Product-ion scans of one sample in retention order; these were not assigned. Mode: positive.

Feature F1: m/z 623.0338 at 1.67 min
m/z 125.9923; 38 | 287.9461; 40 | 289.9435; 60 | 331.9543; 96 | 351.9626; 50 | 353.9543; 42 | 391.9746; 36 | 393.9710; 182 | 413.9774; 152 | 415.9723; 137 | 455.9879; 178 | 457.9832; 43 | 475.9932; 209 | 477.9904; 369 | 540.0063; 1000 | 541.0092; 102 | 558.0162; 332 | 623.0330; 939

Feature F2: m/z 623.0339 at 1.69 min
m/z 125.9924; 35 | 289.9421; 45 | 331.9532; 97 | 351.9586; 54 | 353.9587; 53 | 393.9704; 188 | 413.9768; 98 | 415.9725; 134 | 455.9872; 190 | 457.9860; 48 | 475.9952; 196 | 477.9889; 368 | 478.9828; 53 | 540.0067; 1000 | 541.0059; 130 | 558.0167; 322 | 623.0323; 930

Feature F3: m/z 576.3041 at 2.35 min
m/z 110.0692; 51 | 147.0797; 35 | 155.0920; 63 | 203.0988; 40 | 213.1216; 44 | 214.1242; 44 | 217.1219; 291 | 218.1291; 36 | 219.1242; 36 | 226.1189; 36 | 227.0998; 37 | 235.1243; 80 | 244.1283; 56 | 245.1272; 117 | 246.1298; 36 | 249.0982; 51 | 266.1247; 147 | 276.1170; 35 | 314.1714; 1000 | 315.1719; 158 | 316.1721; 34 | 331.1635; 95 | 339.2001; 52 | 350.1981; 76 | 363.1755; 68 | 428.2144; 82 | 573.3127; 139 | 576.2957; 114

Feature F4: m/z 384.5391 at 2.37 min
m/z 84.0440; 182 | 101.0709; 306 | 110.0716; 1000 | 111.0750; 78 | 155.0928; 407 | 169.1340; 88 | 181.0959; 113 | 183.1488; 454 | 189.1216; 85 | 197.1280; 106 | 199.1087; 137 | 207.1239; 206 | 209.0928; 85 | 211.1427; 171 | 217.1186; 311 | 235.1199; 385 | 237.1237; 87 | 248.1167; 74 | 249.0975; 255 | 252.1443; 98 | 259.1370; 157 | 266.1248; 990 | 267.1247; 160 | 286.1765; 180 | 296.1602; 184 | 315.1540; 97 | 345.1656; 86 | 363.1784; 354

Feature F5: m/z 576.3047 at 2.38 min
m/z 110.0722; 34 | 126.0554; 36 | 155.0916; 30 | 183.1501; 28 | 195.1133; 41 | 199.1115; 26 | 217.1192; 236 | 218.1204; 52 | 226.1166; 22 | 229.1583; 24 | 235.1193; 74 | 245.1284; 33 | 249.0974; 28 | 266.1240; 138 | 314.1714; 1000 | 315.1725; 150 | 350.2015; 23 | 363.1759; 98 | 428.2132; 47 | 500.2416; 21 | 524.3090; 28 | 573.3134; 84 | 574.3179; 24 | 576.3003; 72

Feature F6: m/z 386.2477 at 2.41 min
m/z 84.0442; 163 | 101.0722; 229 | 110.0718; 604 | 155.0929; 370 | 166.0619; 152 | 169.1337; 164 | 181.0971; 127 | 183.1487; 806 | 189.1242; 242 | 197.1293; 252 | 199.1080; 206 | 211.1440; 567 | 212.1468; 99 | 217.1178; 285 | 218.1257; 99 | 221.1049; 123 | 235.1201; 282 | 237.1275; 116 | 249.0995; 199 | 259.1357; 119 | 266.1249; 766 | 267.1256; 173 | 286.1761; 1000 | 287.1787; 152 | 296.1587; 172 | 297.1584; 98 | 345.1678; 106 | 363.1784; 405

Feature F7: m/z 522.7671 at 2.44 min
m/z 86.0969; 116 | 129.1029; 119 | 131.1185; 52 | 148.0603; 247 | 157.0970; 60 | 185.0915; 270 | 203.1013; 45 | 208.0986; 54 | 217.0819; 52 | 225.1246; 49 | 235.0931; 280 | 239.1517; 52 | 240.1373; 110 | 242.1508; 211 | 245.0819; 80 | 258.1468; 86 | 314.1318; 96 | 332.1440; 1000 | 333.1510; 90 | 339.2054; 43 | 344.1428; 91 | 373.1710; 94 | 444.2465; 103 | 470.2326; 57 | 472.2420; 250 | 473.2468; 43 | 484.1989; 44 | 522.7658; 49

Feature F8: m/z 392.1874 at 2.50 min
m/z 109.0728; 64 | 110.0755; 99 | 120.0800; 152 | 130.0504; 43 | 136.0863; 89 | 139.0458; 44 | 147.0550; 66 | 147.0772; 84 | 147.1120; 51 | 181.1046; 44 | 185.0906; 59 | 187.1080; 53 | 195.1125; 44 | 199.1075; 45 | 209.0961; 48 | 211.1415; 49 | 213.1258; 53 | 217.1329; 133 | 226.1141; 59 | 235.1186; 47 | 235.1447; 43 | 244.1254; 315 | 245.1130; 1000 | 266.1258; 49 | 267.1263; 55 | 292.1408; 143 | 363.1800; 80 | 392.1869; 105

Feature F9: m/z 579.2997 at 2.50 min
m/z 134.0697; 51 | 148.0655; 72 | 203.0458; 47 | 203.1034; 66 | 215.1353; 99 | 217.1180; 1000 | 218.1202; 136 | 219.1337; 59 | 226.1148; 52 | 229.1579; 58 | 235.1182; 55 | 244.0956; 50 | 245.1264; 55 | 314.1726; 278 | 315.1472; 56 | 332.1430; 67 | 350.1357; 151 | 358.1739; 53 | 363.1798; 51 | 376.1876; 83 | 469.2104; 52 | 475.1783; 48 | 545.3333; 49 | 573.3057; 58 | 576.3116; 47 | 577.2474; 67 | 577.2876; 74 | 579.3015; 47

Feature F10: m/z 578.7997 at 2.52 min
m/z 129.0998; 50 | 157.0656; 34 | 172.1077; 34 | 185.0968; 44 | 199.1093; 46 | 203.0984; 53 | 215.1378; 43 | 217.1185; 1000 | 218.1208; 80 | 219.1251; 44 | 229.1552; 121 | 231.0971; 34 | 244.1195; 34 | 247.1262; 45 | 249.0977; 52 | 266.1277; 43 | 314.1700; 408 | 315.1726; 50 | 337.1467; 35 | 350.1412; 55 | 354.1747; 66 | 363.1699; 93 | 428.2122; 86 | 429.2147; 51 | 501.2764; 38 | 576.2757; 60 | 576.7944; 42 | 577.2527; 50

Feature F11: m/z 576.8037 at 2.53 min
m/z 116.0728; 37 | 148.0432; 40 | 187.1156; 48 | 201.1231; 56 | 203.1036; 46 | 209.0889; 37 | 217.1180; 1000 | 218.1308; 83 | 226.1214; 58 | 231.1201; 46 | 234.1111; 40 | 243.1371; 54 | 244.1289; 110 | 245.1284; 198 | 246.1368; 46 | 266.1194; 59 | 314.1721; 430 | 315.1743; 50 | 331.1621; 72 | 333.1477; 58 | 350.1424; 57 | 376.1899; 53 | 428.2168; 175 | 429.2227; 50 | 469.2030; 43 | 470.2401; 42 | 474.2197; 40 | 575.2844; 185

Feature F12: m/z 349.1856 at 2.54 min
m/z 84.0448; 120 | 84.0794; 82 | 86.0956; 76 | 94.0681; 45 | 106.0634; 44 | 110.0753; 63 | 111.0677; 58 | 112.1106; 42 | 122.0930; 44 | 125.9970; 43 | 129.0992; 46 | 143.1188; 41 | 151.0848; 42 | 151.1203; 82 | 155.0464; 41 | 158.0116; 46 | 175.1243; 44 | 178.0740; 63 | 179.0845; 51 | 181.0976; 43 | 183.0793; 88 | 187.1442; 46 | 188.1082; 51 | 229.0453; 43 | 231.0430; 67 | 238.1208; 61 | 248.1019; 48 | 349.1826; 1000

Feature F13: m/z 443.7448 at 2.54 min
m/z 110.0720; 164 | 115.0882; 133 | 129.1017; 172 | 130.0499; 96 | 143.0781; 123 | 166.0603; 170 | 168.0962; 94 | 183.1484; 93 | 187.1085; 102 | 195.1094; 209 | 211.1417; 107 | 217.1190; 878 | 218.1240; 164 | 219.1300; 106 | 226.1162; 192 | 229.1239; 162 | 229.1556; 156 | 235.1206; 1000 | 244.1310; 125 | 245.0698; 101 | 254.1063; 95 | 266.1274; 188 | 273.1600; 141 | 314.1700; 647 | 315.1673; 113 | 316.1802; 96 | 363.1777; 298 | 391.1722; 137

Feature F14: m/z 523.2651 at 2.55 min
m/z 101.0716; 57 | 110.0713; 83 | 147.0809; 78 | 149.0626; 55 | 169.1340; 72 | 182.0938; 55 | 185.1711; 79 | 187.1243; 63 | 197.1271; 54 | 199.1091; 119 | 201.1240; 64 | 209.0596; 88 | 212.1474; 93 | 217.1175; 1000 | 222.1414; 55 | 225.0897; 54 | 227.1145; 107 | 229.1174; 67 | 243.1126; 93 | 244.0988; 85 | 254.1197; 84 | 302.1320; 63 | 309.1570; 55 | 314.1717; 472 | 315.1671; 79 | 359.1126; 58 | 359.1912; 67 | 503.1124; 57

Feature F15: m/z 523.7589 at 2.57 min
m/z 116.0693; 39 | 129.1033; 66 | 130.0915; 41 | 133.0625; 63 | 156.0888; 37 | 171.1098; 39 | 183.1475; 92 | 187.1130; 44 | 199.1109; 55 | 203.0966; 51 | 209.1313; 84 | 211.1486; 58 | 217.1181; 1000 | 218.1268; 43 | 227.1124; 88 | 229.1545; 43 | 244.0951; 106 | 244.1287; 44 | 244.1683; 51 | 245.1188; 74 | 257.9902; 39 | 281.1132; 40 | 314.1721; 706 | 315.1755; 78 | 346.1439; 40 | 346.1895; 46 | 398.1423; 36 | 490.2828; 78

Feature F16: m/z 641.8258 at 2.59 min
m/z 110.0711; 33 | 166.0609; 45 | 183.1508; 56 | 215.1446; 26 | 217.1167; 191 | 241.1120; 28 | 244.0985; 23 | 244.1244; 30 | 262.0948; 40 | 266.1192; 26 | 269.1082; 154 | 270.1076; 71 | 296.1607; 44 | 314.1711; 1000 | 315.1728; 172 | 316.1768; 98 | 332.1494; 63 | 352.1254; 22 | 363.1777; 29 | 397.1665; 110 | 406.1731; 23 | 477.2633; 26 | 507.2685; 26 | 524.3091; 50 | 573.3099; 46 | 628.2725; 22 | 632.2814; 28 | 639.3281; 30

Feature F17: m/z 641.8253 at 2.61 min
m/z 116.0700; 23 | 132.1016; 26 | 167.1170; 27 | 169.0684; 24 | 177.1181; 23 | 187.1149; 26 | 196.0888; 24 | 213.0894; 22 | 217.1186; 153 | 230.1186; 27 | 244.1245; 32 | 262.0990; 26 | 269.1053; 141 | 308.1913; 36 | 314.1720; 1000 | 315.1739; 173 | 332.1429; 44 | 363.1818; 28 | 397.1617; 139 | 425.2055; 32 | 476.2599; 40 | 485.7379; 41 | 524.3093; 49 | 545.3101; 30 | 568.8162; 23 | 573.3222; 51 | 623.3378; 24 | 641.8182; 78

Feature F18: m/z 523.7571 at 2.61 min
m/z 102.0549; 63 | 129.0690; 71 | 129.1031; 133 | 133.0597; 103 | 183.1103; 59 | 198.1258; 62 | 201.1238; 117 | 211.1426; 95 | 213.1225; 66 | 216.0987; 58 | 217.1174; 1000 | 218.1263; 93 | 226.1122; 50 | 229.1200; 174 | 244.0899; 152 | 244.1294; 170 | 244.1574; 50 | 245.1117; 285 | 246.1140; 51 | 259.0938; 65 | 314.1711; 327 | 315.1825; 76 | 324.1705; 52 | 344.1801; 55 | 358.1500; 71 | 408.1848; 58 | 443.2182; 57 | 490.2867; 96

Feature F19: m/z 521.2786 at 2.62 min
m/z 84.0433; 57 | 84.0833; 50 | 110.0703; 44 | 129.1029; 104 | 130.0508; 46 | 133.0605; 112 | 165.0530; 48 | 183.1520; 49 | 199.0679; 48 | 199.1066; 52 | 201.1236; 234 | 213.1236; 82 | 216.0983; 55 | 217.1176; 1000 | 218.1204; 107 | 227.1006; 49 | 229.1182; 171 | 230.1191; 71 | 244.0928; 128 | 244.1280; 125 | 245.1141; 551 | 314.1758; 192 | 327.2026; 40 | 332.0958; 48 | 355.1578; 40 | 389.2054; 50 | 443.2136; 84 | 470.2212; 44

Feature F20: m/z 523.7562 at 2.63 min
m/z 84.0800; 30 | 129.0663; 35 | 129.1035; 45 | 133.0614; 70 | 164.1071; 28 | 187.1105; 30 | 199.1072; 80 | 201.1263; 174 | 211.1437; 31 | 217.1179; 1000 | 218.1226; 82 | 229.1191; 83 | 230.1151; 49 | 231.0973; 33 | 242.1872; 49 | 244.0909; 102 | 244.1312; 113 | 245.1119; 194 | 246.1113; 36 | 251.1379; 31 | 259.0912; 36 | 314.1724; 85 | 330.2007; 28 | 341.2181; 38 | 351.2040; 29 | 376.1483; 38 | 443.2078; 38 | 472.2919; 31

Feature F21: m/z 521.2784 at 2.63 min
m/z 86.0977; 32 | 87.0551; 29 | 102.0558; 32 | 129.0710; 40 | 129.1006; 95 | 133.0601; 116 | 197.1315; 37 | 198.0867; 37 | 199.1059; 97 | 201.1225; 187 | 216.0962; 33 | 217.1187; 1000 | 218.1239; 57 | 226.1164; 37 | 228.1222; 33 | 229.1194; 144 | 233.1271; 32 | 242.1845; 40 | 244.0921; 89 | 244.1330; 63 | 245.1135; 330 | 314.1717; 64 | 358.1732; 53 | 371.2278; 49 | 443.2089; 74 | 470.1924; 31 | 487.2092; 31 | 490.2945; 36

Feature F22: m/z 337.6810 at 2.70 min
m/z 84.0439; 105 | 84.0776; 41 | 86.0945; 40 | 101.0714; 84 | 115.0840; 37 | 116.0678; 57 | 120.0797; 35 | 130.0486; 259 | 136.0759; 367 | 137.0777; 53 | 141.1039; 43 | 143.1165; 430 | 144.1204; 60 | 147.0761; 662 | 169.1356; 42 | 171.1103; 95 | 197.1306; 56 | 203.0985; 36 | 217.1160; 36 | 217.1334; 42 | 227.1035; 305 | 228.1017; 50 | 233.1277; 565 | 234.1315; 138 | 244.1292; 1000 | 245.1306; 249 | 261.1224; 119 | 268.1633; 45

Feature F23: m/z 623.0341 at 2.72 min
m/z 289.9430; 52 | 331.9566; 93 | 351.9561; 36 | 353.9539; 61 | 393.9700; 151 | 395.9693; 51 | 413.9773; 101 | 415.9738; 118 | 455.9872; 118 | 457.9846; 64 | 475.9895; 158 | 477.9895; 346 | 478.9848; 40 | 540.0053; 843 | 541.0107; 112 | 558.0161; 255 | 623.0323; 1000

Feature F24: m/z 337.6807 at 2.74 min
m/z 84.0433; 23 | 115.0831; 30 | 129.1015; 31 | 130.0492; 222 | 136.0761; 251 | 137.0803; 27 | 141.1018; 27 | 143.1180; 583 | 144.1195; 32 | 147.0763; 604 | 147.1122; 23 | 148.0787; 48 | 171.1125; 49 | 197.1321; 30 | 198.1228; 24 | 226.1221; 25 | 227.1020; 276 | 228.1023; 43 | 233.1293; 520 | 234.1303; 80 | 244.1294; 1000 | 245.1305; 145 | 246.1381; 31 | 261.1232; 121 | 268.1645; 24

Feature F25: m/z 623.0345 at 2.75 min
m/z 125.9909; 39 | 244.1322; 47 | 289.9439; 61 | 331.9521; 74 | 342.1805; 39 | 351.9616; 82 | 353.9566; 38 | 393.9701; 156 | 395.9622; 36 | 413.9754; 109 | 415.9738; 98 | 455.9861; 177 | 457.9839; 51 | 475.9928; 150 | 477.9892; 360 | 540.0065; 790 | 541.0060; 84 | 558.0169; 277 | 559.0218; 40 | 623.0317; 1000

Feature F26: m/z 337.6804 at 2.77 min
m/z 84.0424; 20 | 102.0545; 23 | 115.0846; 22 | 130.0496; 263 | 131.0531; 23 | 136.0764; 255 | 137.0779; 35 | 141.1044; 21 | 143.1177; 637 | 144.1197; 54 | 147.0771; 485 | 148.0792; 58 | 169.0979; 23 | 171.1120; 28 | 197.1303; 31 | 226.1144; 25 | 227.1026; 218 | 228.1063; 31 | 233.1289; 568 | 234.1316; 70 | 244.1301; 1000 | 245.1329; 128 | 246.1325; 24 | 261.1227; 173

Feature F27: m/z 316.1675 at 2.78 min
m/z 84.0448; 37 | 110.0719; 31 | 112.0879; 35 | 115.0874; 42 | 120.0790; 89 | 129.1032; 158 | 130.0487; 52 | 139.0893; 49 | 140.0779; 44 | 157.1074; 53 | 175.1136; 31 | 183.1232; 143 | 185.0885; 45 | 186.1261; 58 | 195.0787; 54 | 195.1097; 36 | 200.1511; 212 | 212.1003; 37 | 213.0864; 131 | 222.1231; 60 | 227.1141; 72 | 229.1543; 57 | 240.1355; 110 | 255.1111; 88 | 258.1613; 52 | 272.1352; 1000 | 273.1407; 153 | 304.1622; 33

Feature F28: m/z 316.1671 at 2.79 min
m/z 84.0803; 36 | 104.0530; 31 | 112.0862; 85 | 120.0813; 53 | 129.1025; 178 | 130.0505; 94 | 139.0862; 45 | 140.0798; 32 | 153.0439; 30 | 157.1002; 31 | 183.1226; 160 | 183.1510; 30 | 185.0914; 45 | 194.1001; 31 | 195.0767; 53 | 200.1510; 204 | 213.0888; 205 | 214.0915; 35 | 222.1243; 107 | 227.1118; 94 | 229.1580; 73 | 240.1356; 120 | 255.1069; 127 | 258.1608; 62 | 272.1345; 1000 | 273.1392; 120 | 298.1584; 30 | 304.1623; 44

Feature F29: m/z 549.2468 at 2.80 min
m/z 84.0444; 64 | 147.0759; 52 | 173.1250; 40 | 183.1496; 147 | 195.0791; 67 | 197.1287; 50 | 209.0923; 67 | 211.1452; 177 | 213.0865; 55 | 229.1553; 710 | 230.1611; 91 | 240.0969; 61 | 241.0822; 126 | 243.1060; 66 | 244.0925; 89 | 244.1288; 1000 | 258.1091; 99 | 310.2135; 83 | 316.1869; 85 | 343.1956; 76 | 355.1278; 52 | 369.1424; 117 | 419.1874; 54 | 438.1574; 50 | 440.2508; 51 | 484.1696; 48 | 501.1948; 45 | 547.2490; 288

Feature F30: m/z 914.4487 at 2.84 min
m/z 217.1208; 46 | 231.0981; 72 | 232.0743; 33 | 244.1295; 89 | 315.1669; 36 | 324.1537; 38 | 330.2065; 91 | 344.1780; 40 | 355.1589; 77 | 356.1700; 50 | 438.1971; 44 | 450.2524; 52 | 456.2134; 105 | 468.2477; 59 | 504.2670; 34 | 585.2578; 126 | 585.3339; 38 | 586.2582; 47 | 670.3260; 114 | 671.3530; 35 | 681.3289; 54 | 698.3334; 594 | 699.3398; 290 | 700.3378; 36 | 852.4288; 51 | 898.4186; 37 | 911.4320; 36 | 914.4497; 1000

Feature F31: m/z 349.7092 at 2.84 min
m/z 86.0980; 65 | 110.0702; 142 | 116.0729; 82 | 120.0793; 135 | 129.1072; 82 | 130.0448; 79 | 143.1188; 509 | 168.0984; 69 | 183.1480; 1000 | 184.1523; 115 | 199.1132; 98 | 200.1187; 84 | 203.1353; 69 | 211.1429; 624 | 215.1368; 203 | 217.1180; 515 | 218.1208; 131 | 227.1096; 126 | 231.0602; 69 | 241.0858; 67 | 244.1317; 80 | 244.1592; 73 | 267.0818; 81 | 285.0840; 131 | 300.1541; 76 | 312.1884; 256 | 313.1984; 79 | 341.2080; 69

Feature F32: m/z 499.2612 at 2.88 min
m/z 86.0956; 33 | 110.0714; 36 | 155.0856; 34 | 181.0974; 28 | 186.1261; 37 | 191.0802; 44 | 195.1154; 37 | 197.1270; 29 | 199.1084; 87 | 217.1186; 764 | 218.1214; 98 | 229.1502; 25 | 266.1247; 65 | 296.1600; 134 | 302.1597; 28 | 314.1704; 1000 | 315.1726; 119 | 316.1723; 27 | 328.6776; 31 | 346.1518; 172 | 363.1746; 182 | 364.1845; 38 | 446.2125; 150 | 456.2002; 34 | 474.2094; 627 | 475.2130; 126 | 476.2126; 46 | 476.2604; 31

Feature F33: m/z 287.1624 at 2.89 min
m/z 97.0804; 74 | 100.0246; 84 | 100.0511; 76 | 104.0508; 105 | 106.0450; 80 | 112.0867; 313 | 113.0712; 71 | 116.0715; 530 | 120.0807; 234 | 122.0618; 61 | 124.0847; 66 | 127.0845; 183 | 137.0921; 64 | 140.0786; 155 | 144.9592; 59 | 154.0961; 106 | 155.0780; 90 | 157.1040; 111 | 169.1090; 425 | 171.0751; 83 | 173.1221; 66 | 175.0926; 97 | 186.1343; 618 | 197.1030; 268 | 212.1331; 113 | 214.1308; 1000 | 215.1263; 92 | 217.1279; 108

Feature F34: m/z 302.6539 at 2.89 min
m/z 84.0827; 29 | 85.0502; 28 | 91.0546; 54 | 102.0574; 45 | 110.0745; 63 | 116.0704; 244 | 119.0507; 66 | 127.0904; 26 | 128.1075; 30 | 136.0766; 1000 | 137.0745; 102 | 146.0280; 50 | 147.0427; 38 | 149.1147; 39 | 169.1349; 327 | 170.1466; 36 | 181.0929; 38 | 183.1081; 27 | 185.0929; 30 | 197.1298; 177 | 217.1331; 33 | 220.0991; 30 | 227.1014; 94 | 233.1282; 280 | 234.1295; 31 | 243.1097; 26 | 261.1231; 139 | 262.1299; 55

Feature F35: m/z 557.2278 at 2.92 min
m/z 86.0962; 50 | 120.0633; 46 | 120.0810; 71 | 128.1067; 58 | 136.0758; 62 | 147.0766; 59 | 148.0271; 37 | 148.0556; 36 | 173.1282; 617 | 183.1523; 55 | 187.0747; 38 | 201.1223; 219 | 211.1461; 47 | 215.1374; 49 | 219.0782; 75 | 229.1199; 93 | 230.1175; 53 | 231.1161; 51 | 244.1271; 60 | 245.1127; 1000 | 246.1187; 98 | 247.1286; 61 | 283.1408; 58 | 312.1418; 46 | 316.1516; 37 | 376.1180; 75 | 421.1407; 55 | 554.2943; 50

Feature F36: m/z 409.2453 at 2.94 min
m/z 83.0607; 172 | 84.0648; 28 | 84.0837; 27 | 88.0400; 29 | 102.0545; 39 | 112.1135; 50 | 113.0738; 44 | 113.1079; 28 | 120.0768; 37 | 129.1003; 44 | 139.1226; 1000 | 140.1253; 105 | 141.1374; 53 | 153.1027; 214 | 159.0795; 44 | 167.1171; 227 | 169.1323; 173 | 170.1362; 37 | 181.1008; 40 | 183.1496; 70 | 195.1107; 100 | 197.1273; 81 | 211.1369; 31 | 215.1364; 113 | 216.1239; 40 | 217.0641; 29 | 217.1151; 42 | 284.1811; 32

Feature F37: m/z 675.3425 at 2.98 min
m/z 136.0772; 132 | 143.1160; 59 | 169.1352; 145 | 197.1296; 342 | 201.1206; 73 | 207.1127; 81 | 213.0859; 84 | 217.1293; 99 | 227.0982; 165 | 229.1211; 93 | 230.1141; 188 | 233.1266; 103 | 235.1092; 81 | 244.1301; 1000 | 245.1300; 290 | 259.0876; 61 | 261.1229; 64 | 314.1699; 124 | 326.1685; 381 | 327.1752; 157 | 332.1649; 84 | 397.2048; 79 | 403.2397; 59 | 441.2361; 323 | 442.2363; 95 | 504.2429; 95 | 527.2791; 90 | 540.2775; 73

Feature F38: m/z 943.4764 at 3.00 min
m/z 205.1049; 51 | 215.1199; 52 | 230.1114; 122 | 284.1262; 202 | 311.1749; 81 | 318.1309; 55 | 369.2146; 49 | 397.2047; 442 | 398.2113; 73 | 468.2777; 135 | 496.2802; 193 | 497.2419; 122 | 569.3104; 49 | 610.3225; 204 | 611.3344; 88 | 625.3176; 115 | 626.3203; 84 | 635.2947; 60 | 709.3985; 135 | 710.3911; 53 | 730.3593; 960 | 731.3707; 490 | 732.3632; 210 | 733.3777; 71 | 813.4447; 51 | 821.4223; 80 | 838.4487; 139 | 943.4717; 1000

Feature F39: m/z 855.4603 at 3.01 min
m/z 214.1120; 74 | 217.1245; 64 | 230.1116; 260 | 284.1221; 277 | 300.1476; 68 | 311.1690; 79 | 369.2158; 96 | 397.2092; 469 | 442.2711; 68 | 496.2732; 264 | 497.2282; 120 | 498.2299; 99 | 584.2333; 88 | 593.2869; 153 | 610.3284; 165 | 625.3153; 200 | 626.3197; 88 | 642.3427; 1000 | 643.3477; 259 | 644.0083; 791 | 644.3595; 70 | 645.0218; 95 | 646.0261; 66 | 652.2906; 83 | 709.3932; 142 | 821.3894; 72 | 838.4481; 104 | 855.4511; 255

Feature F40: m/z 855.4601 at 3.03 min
m/z 214.1220; 55 | 230.1124; 121 | 231.1076; 39 | 231.1746; 42 | 244.1311; 101 | 283.1738; 41 | 284.1260; 403 | 285.1252; 69 | 314.1690; 60 | 360.2152; 43 | 369.2093; 141 | 383.1946; 41 | 397.2048; 360 | 398.2111; 82 | 472.2465; 40 | 496.2773; 252 | 497.2496; 116 | 544.2697; 38 | 610.3171; 120 | 611.3183; 103 | 625.3212; 55 | 642.3439; 232 | 643.3271; 1000 | 644.0155; 81 | 644.3345; 316 | 645.3358; 110 | 709.3826; 104 | 710.3783; 65

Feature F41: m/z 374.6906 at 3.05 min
m/z 84.0425; 29 | 84.0803; 39 | 102.0544; 63 | 104.0529; 70 | 120.0813; 53 | 122.0598; 38 | 129.1019; 92 | 130.0853; 89 | 140.0710; 74 | 147.1128; 222 | 167.0811; 737 | 168.0841; 55 | 185.0917; 378 | 186.0936; 53 | 188.0741; 42 | 195.0738; 24 | 215.0847; 36 | 217.1333; 303 | 218.1354; 34 | 226.1552; 127 | 227.1429; 25 | 233.0955; 194 | 234.0982; 35 | 235.0915; 24 | 244.1649; 1000 | 245.1275; 109 | 245.1685; 132

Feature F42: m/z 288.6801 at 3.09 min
m/z 95.0584; 45 | 110.0713; 1000 | 112.0886; 33 | 116.0708; 239 | 120.0122; 32 | 121.0581; 40 | 121.1035; 32 | 124.1107; 30 | 132.0126; 81 | 138.0641; 39 | 146.0287; 30 | 157.0134; 40 | 162.0891; 32 | 166.0604; 56 | 167.1620; 31 | 170.0623; 121 | 177.0761; 32 | 178.1334; 343 | 179.1340; 53 | 181.1024; 40 | 190.0731; 31 | 198.0576; 80 | 223.1551; 609 | 224.1566; 110 | 233.1280; 39 | 251.1473; 209 | 268.0364; 36 | 279.1449; 44

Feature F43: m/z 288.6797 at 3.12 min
m/z 83.0609; 23 | 93.0452; 34 | 110.0720; 1000 | 111.0726; 36 | 116.0734; 141 | 117.0769; 24 | 123.0584; 42 | 138.0646; 31 | 156.0821; 23 | 167.0567; 23 | 178.1355; 333 | 179.1341; 32 | 206.1286; 72 | 223.1563; 262 | 224.1560; 59 | 234.1267; 23 | 251.1483; 94

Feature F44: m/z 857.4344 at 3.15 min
m/z 186.1288; 57 | 214.1172; 38 | 229.1417; 100 | 230.1126; 144 | 231.1186; 57 | 244.1289; 49 | 245.1230; 44 | 256.1287; 80 | 284.1261; 347 | 285.1296; 114 | 311.1682; 52 | 341.1805; 48 | 369.2094; 130 | 383.1885; 45 | 397.2070; 261 | 398.2161; 96 | 480.2056; 43 | 496.2779; 227 | 497.2366; 50 | 497.2870; 83 | 498.2205; 75 | 528.3029; 49 | 611.3110; 91 | 612.3099; 60 | 643.3291; 1000 | 644.3318; 340 | 645.3452; 74 | 857.4301; 161

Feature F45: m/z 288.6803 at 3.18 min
m/z 86.0953; 24 | 95.0602; 89 | 110.0714; 1000 | 111.0574; 21 | 111.0733; 78 | 116.0713; 224 | 117.0744; 23 | 138.0669; 56 | 155.0934; 34 | 178.1342; 407 | 179.1350; 45 | 206.1304; 52 | 223.1553; 529 | 224.1587; 64 | 233.1417; 34 | 234.1231; 32 | 251.1502; 136

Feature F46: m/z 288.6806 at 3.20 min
m/z 83.0607; 20 | 86.0966; 25 | 95.0610; 36 | 110.0712; 1000 | 111.0745; 58 | 116.0709; 231 | 138.0658; 48 | 155.0927; 27 | 178.1338; 466 | 179.1366; 57 | 181.1083; 28 | 206.1293; 66 | 223.1552; 575 | 224.1583; 73 | 234.1235; 29 | 251.1500; 276 | 252.1506; 40

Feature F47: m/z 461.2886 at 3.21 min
m/z 93.0481; 111 | 110.0708; 753 | 126.0517; 52 | 138.0673; 76 | 141.1037; 47 | 142.0829; 53 | 152.0702; 75 | 157.1327; 50 | 159.0816; 48 | 166.0600; 56 | 178.1348; 442 | 181.0937; 56 | 183.1161; 51 | 183.1482; 279 | 197.1280; 109 | 206.1319; 82 | 208.0290; 44 | 217.1385; 54 | 223.1550; 1000 | 224.1550; 116 | 229.1567; 139 | 243.1339; 74 | 251.1484; 470 | 263.1425; 211 | 284.1245; 50 | 301.1629; 64 | 330.1942; 83 | 360.1907; 119

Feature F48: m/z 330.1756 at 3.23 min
m/z 102.0560; 97 | 120.0805; 484 | 129.1051; 73 | 130.0473; 86 | 141.1018; 156 | 143.1175; 273 | 148.0604; 198 | 154.0850; 90 | 169.0979; 299 | 169.1309; 153 | 171.1131; 402 | 179.0964; 97 | 195.1458; 66 | 197.1305; 144 | 200.1437; 64 | 217.1342; 869 | 218.1358; 193 | 225.0997; 106 | 227.1033; 138 | 228.1079; 73 | 233.1370; 67 | 240.1716; 67 | 245.1165; 1000 | 245.1708; 61 | 246.1251; 120 | 247.1153; 63 | 261.1386; 65 | 268.1632; 130

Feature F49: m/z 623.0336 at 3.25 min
m/z 331.9530; 56 | 351.9603; 52 | 353.9570; 41 | 393.9678; 126 | 413.9749; 85 | 415.9734; 109 | 455.9867; 156 | 457.9792; 61 | 475.9922; 173 | 477.9895; 270 | 478.9921; 40 | 540.0048; 822 | 541.0099; 109 | 558.0167; 216 | 559.0223; 37 | 623.0312; 1000

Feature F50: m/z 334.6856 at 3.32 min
m/z 86.0964; 97 | 125.0708; 73 | 139.0856; 34 | 141.1032; 160 | 156.1015; 302 | 157.1037; 58 | 166.0851; 37 | 167.0811; 311 | 183.1125; 86 | 183.1484; 125 | 184.1063; 297 | 185.1120; 50 | 195.0773; 181 | 201.1226; 1000 | 202.1275; 105 | 212.1025; 481 | 213.1024; 53 | 229.1183; 63 | 229.1537; 456 | 230.1574; 64 | 239.1406; 98 | 263.1375; 50 | 264.1311; 50 | 265.1359; 29 | 267.1356; 46 | 309.1459; 147 | 310.1481; 30 | 326.1724; 44

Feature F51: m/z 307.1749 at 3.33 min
m/z 100.0208; 390 | 101.0253; 77 | 102.0195; 41 | 105.0042; 111 | 106.9972; 33 | 126.0592; 38 | 139.0442; 43 | 146.0270; 1000 | 147.0289; 138 | 148.0206; 110 | 149.0846; 32 | 160.1039; 47 | 171.1151; 34 | 190.1046; 34 | 196.0836; 44 | 201.1389; 40 | 213.0872; 36 | 214.1294; 37 | 219.0653; 34 | 232.0430; 32 | 245.1258; 66 | 289.0887; 39

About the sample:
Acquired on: maXis
Run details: setting: bioreactor; treatment: Chenodeoxycholic acid; time: 6 h
Project: Bile Acid Bioreactor Samples
